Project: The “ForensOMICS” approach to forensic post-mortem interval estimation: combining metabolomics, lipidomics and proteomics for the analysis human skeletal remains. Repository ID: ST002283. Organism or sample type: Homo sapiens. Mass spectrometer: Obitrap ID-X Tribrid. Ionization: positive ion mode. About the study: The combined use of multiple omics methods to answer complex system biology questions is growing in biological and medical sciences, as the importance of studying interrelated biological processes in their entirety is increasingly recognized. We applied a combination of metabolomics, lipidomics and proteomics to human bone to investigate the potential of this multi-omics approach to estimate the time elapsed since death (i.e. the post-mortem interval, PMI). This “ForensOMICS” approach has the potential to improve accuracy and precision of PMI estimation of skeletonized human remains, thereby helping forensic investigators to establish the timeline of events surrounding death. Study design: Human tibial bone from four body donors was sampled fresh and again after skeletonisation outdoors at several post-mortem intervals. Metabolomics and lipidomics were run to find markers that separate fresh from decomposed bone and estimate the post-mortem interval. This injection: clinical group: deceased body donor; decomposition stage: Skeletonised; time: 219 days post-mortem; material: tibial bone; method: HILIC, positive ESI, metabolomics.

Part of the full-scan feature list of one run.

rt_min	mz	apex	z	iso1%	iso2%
4.95	195.112	8.6e4	-	-	-
4.95	156.113	5.7e4	-	-	-
4.95	188.102	5.7e4	-	-	-
4.95	611.720	3.6e4	-	-	-
4.96	572.157	2.1e5	1	22	12
4.96	242.116	1.5e5	-	-	-
4.96	279.169	4.4e4	-	-	-
4.97	344.144	5.0e4	-	-	-
4.97	190.049	3.8e4	-	-	-
4.98	154.122	1.1e5	-	-	-
4.98	157.097	5.6e4	-	-	-
4.98	474.079	4.0e4	-	-	-
4.99	129.102	9.7e4	-	-	-
4.99	169.133	6.8e4	-	-	-
4.99	688.433	6.2e4	-	-	-
4.99	154.133	5.1e4	-	-	-
4.99	221.128	3.7e4	-	-	-
4.99	479.642	3.7e4	-	-	-
4.99	249.123	1.7e5	-	-	-
4.99	993.745	1.3e5	1	29	-
4.99	163.086	9.5e4	-	-	-
4.99	612.425	9.1e4	-	-	-
4.99	611.386	8.8e4	-	-	-
4.99	877.662	8.4e4	-	-	-
4.99	921.689	7.7e4	-	-	-
4.99	685.563	7.2e4	-	-	-
4.99	184.144	6.9e4	-	-	-
4.99	888.109	6.2e4	-	-	-
4.99	206.092	6.1e4	-	-	-
4.99	892.539	5.9e4	-	-	-
4.99	372.259	5.3e4	-	-	-
4.99	757.033	5.2e4	-	-	-
4.99	936.565	5.0e4	-	-	-
4.99	657.532	4.8e4	-	-	-
4.99	886.050	4.7e4	-	-	-
4.99	655.412	4.7e4	-	-	-
4.99	805.490	4.4e4	-	-	-
4.99	144.113	4.1e4	-	-	-
4.99	166.097	3.9e4	-	-	-
4.99	188.081	3.9e4	-	-	-
4.99	380.336	3.8e4	-	-	-
4.99	469.799	3.6e4	-	-	-
5.00	173.460	9.8e4	-	-	-
5.00	492.376	4.0e4	-	-	-
5.01	629.469	3.9e4	-	-	-
5.01	245.185	3.8e4	-	-	-
5.01	240.152	3.7e4	-	-	-
5.03	143.117	4.4e4	-	-	-
5.05	110.071	1.7e5	-	-	-
5.05	193.096	7.6e4	-	-	-
5.05	172.107	6.8e4	-	-	-
5.05	125.082	4.2e4	-	-	-
5.05	194.128	3.6e4	-	-	-
5.06	196.107	3.9e4	-	-	-
5.07	127.086	8.6e4	-	-	-
5.08	181.096	4.5e4	-	-	-
5.08	456.208	3.6e4	-	-	-
5.08	427.229	3.6e4	-	-	-
5.10	514.226	7.0e4	-	-	-
5.10	126.066	5.6e4	-	-	-
5.11	721.505	1.3e5	-	-	-
5.11	159.027	9.2e4	-	-	-
5.11	150.077	6.0e4	-	-	-
5.11	217.104	6.0e4	-	-	-
5.11	528.906	4.6e4	-	-	-
5.11	466.409	4.4e4	-	-	-
5.11	701.558	3.9e4	-	-	-
5.11	481.261	3.7e4	-	-	-
5.11	784.488	3.6e4	-	-	-
5.13	550.919	4.9e4	-	-	-
5.13	420.404	4.4e4	-	-	-
5.13	453.415	4.3e4	-	-	-
5.13	519.041	4.0e4	3	112	-
5.14	697.439	3.7e4	-	-	-
5.15	180.101	1.4e5	-	-	-
5.15	173.460	1.1e5	-	-	-
5.15	311.149	8.6e4	-	-	-
5.15	144.113	7.5e4	-	-	-
5.15	887.607	6.3e4	-	-	-
5.15	148.086	5.7e4	-	-	-
5.15	122.071	4.5e4	-	-	-
5.15	710.495	3.9e4	-	-	-
5.15	553.485	3.7e4	-	-	-
5.15	495.813	3.6e4	-	-	-
5.16	297.241	4.4e4	-	-	-
5.17	114.066	2.1e5	-	-	-
5.17	597.749	1.1e5	-	-	-
5.17	280.096	4.6e4	-	-	-
5.17	289.236	4.2e4	-	-	-
5.19	401.763	5.2e4	-	-	-
5.19	226.154	5.0e4	-	-	-
5.19	237.123	4.4e4	-	-	-
5.22	173.462	2.3e5	-	-	-
5.22	244.155	6.6e4	-	-	-
5.22	271.139	4.5e4	-	-	-
5.22	139.050	3.7e4	-	-	-
5.23	174.123	1.0e5	-	-	-
5.23	150.066	8.3e4	-	-	-
5.23	166.133	5.5e4	-	-	-
5.23	423.776	4.6e4	-	-	-
5.23	112.050	4.1e4	-	-	-
5.23	564.070	3.6e4	-	-	-
5.24	235.201	1.5e5	-	-	-
5.24	267.112	6.5e4	-	-	-
5.24	293.121	5.8e4	-	-	-
5.24	379.248	3.7e4	-	-	-
5.24	646.969	7.0e4	-	-	-
5.24	350.326	4.5e4	-	-	-
5.24	779.047	3.9e4	-	-	-
5.25	136.048	4.7e4	-	-	-
5.25	179.063	3.6e4	-	-	-
5.27	188.118	1.6e5	-	-	-
5.27	115.069	4.0e4	-	-	-
5.28	173.091	5.5e4	-	-	-
5.28	197.091	3.7e4	-	-	-
5.29	305.156	7.9e4	-	-	-
5.29	349.183	6.6e4	-	-	-
5.29	372.259	4.4e4	-	-	-
5.30	139.086	2.2e5	-	-	-
5.30	127.097	4.8e4	-	-	-
5.30	892.539	4.5e4	-	-	-
5.30	598.418	4.1e4	-	-	-
5.30	510.435	3.7e4	-	-	-
5.31	214.118	8.0e4	-	-	-
5.31	184.108	5.5e4	-	-	-
5.31	397.171	4.5e4	-	-	-
5.31	205.097	3.8e4	-	-	-
5.34	274.154	5.7e4	-	-	-
5.34	569.067	4.8e4	-	-	-
5.34	297.242	4.2e4	-	-	-
5.34	701.559	3.7e4	-	-	-
5.34	186.221	3.7e4	-	-	-
5.36	173.463	8.4e4	-	-	-
5.36	110.060	3.7e4	-	-	-
5.36	820.509	3.7e4	-	-	-
5.36	642.110	3.6e4	-	-	-
5.37	182.128	1.2e5	-	-	-
5.37	183.112	9.7e4	-	-	-
5.38	171.112	6.1e4	-	-	-
5.38	495.813	3.7e4	-	-	-
5.38	399.234	3.6e4	-	-	-
5.39	243.112	6.9e4	-	-	-
5.39	328.266	4.4e4	-	-	-
5.41	174.123	1.9e5	-	-	-
5.41	173.460	1.5e5	-	-	-
5.41	121.064	6.7e4	-	-	-
5.41	341.181	6.3e4	-	-	-
5.41	886.049	3.8e4	-	-	-
5.41	627.434	3.8e4	-	-	-
5.41	727.525	3.6e4	-	-	-
5.42	165.102	4.8e4	-	-	-
5.43	624.955	8.0e4	-	-	-
5.43	130.122	6.0e4	-	-	-
5.43	598.418	4.2e4	-	-	-
5.43	717.521	4.2e4	-	-	-
5.43	641.776	3.9e4	-	-	-
5.43	197.128	3.7e4	-	-	-
5.44	144.113	1.5e5	-	-	-
5.44	363.163	4.6e4	-	-	-
5.44	583.743	4.4e4	-	-	-
5.45	217.105	4.4e4	-	-	-
5.45	779.047	4.1e4	-	-	-
5.45	564.070	3.8e4	-	-	-
5.45	492.376	3.8e4	-	-	-
5.45	608.096	3.7e4	-	-	-
5.45	673.495	3.7e4	-	-	-
5.45	862.670	3.6e4	-	-	-
5.45	437.235	3.6e4	-	-	-
5.46	844.584	6.9e4	-	-	-
5.46	848.513	6.0e4	-	-	-
5.46	379.249	4.6e4	-	-	-
5.46	885.548	4.2e4	-	-	-
5.46	553.485	4.1e4	-	-	-
5.46	380.337	4.0e4	-	-	-
5.47	136.061	1.2e5	-	-	-
5.47	364.159	4.1e4	-	-	-
5.47	578.746	3.9e4	-	-	-
5.47	600.381	3.6e4	-	-	-
5.48	260.150	1.9e5	-	-	-
5.48	169.097	1.2e5	-	-	-
5.48	612.759	8.4e4	-	-	-
5.48	156.113	8.2e4	-	-	-
5.48	170.128	5.0e4	-	-	-
5.48	909.620	4.1e4	-	-	-
5.52	104.110	8.0e4	-	-	-
5.52	305.156	7.8e4	-	-	-
5.52	745.585	4.0e4	-	-	-
5.52	416.285	3.8e4	-	-	-
5.53	636.444	1.2e5	-	-	-
5.53	116.107	8.5e4	-	-	-
5.53	690.994	6.4e4	-	-	-
5.53	666.129	5.0e4	-	-	-
5.53	627.100	3.6e4	-	-	-
5.54	153.113	7.1e4	-	-	-
5.54	608.096	3.8e4	-	-	-
5.56	173.460	1.0e5	-	-	-
5.57	280.096	3.8e4	-	-	-
5.58	700.555	9.0e4	-	-	-
5.58	185.128	6.1e4	-	-	-
5.58	716.435	5.6e4	-	-	-
